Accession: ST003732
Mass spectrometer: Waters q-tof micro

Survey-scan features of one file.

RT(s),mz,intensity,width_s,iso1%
358,685.510,2.2e3,1,-
358,186.222,1.4e3,17,-
359,761.587,1.8e3,3,-
359,673.519,1.8e3,2,-
359,648.502,1.6e3,2,-
359,338.343,2.8e3,23,-
359,840.693,2.6e3,4,-
359,822.618,9.1e3,2,59
359,905.665,4.6e3,3,-
359,670.530,1.6e3,2,40
359,626.573,1.6e3,3,-
359,802.614,1.4e3,3,-
360,853.660,1.2e4,2,42
360,766.656,1.1e4,2,59
360,826.661,7.8e3,4,-
360,905.672,5.0e3,3,76
360,622.613,2.9e3,5,59
360,843.721,1.4e3,2,-
360,856.679,1.0e4,3,57
360,852.669,5.3e3,3,-
360,631.558,4.0e3,2,-
360,653.548,3.6e3,3,48
360,604.605,2.0e3,2,-
360,834.666,1.6e3,2,-
360,836.669,3.2e3,2,-
360,852.637,2.2e3,2,-
360,878.651,1.5e3,1,-
360,830.665,1.0e4,4,58
360,646.612,9.9e3,2,40
360,801.614,3.6e3,2,-
360,824.624,2.2e3,3,-
360,822.625,8.2e3,2,-
360,878.677,2.8e3,3,-
360,848.637,2.6e3,2,-
360,842.712,2.6e3,3,-
360,1022.757,1.8e3,2,-
360,802.643,1.7e3,2,-
360,709.510,1.4e3,3,-
360,832.241,1.4e3,2,-
361,684.570,7.9e3,3,46
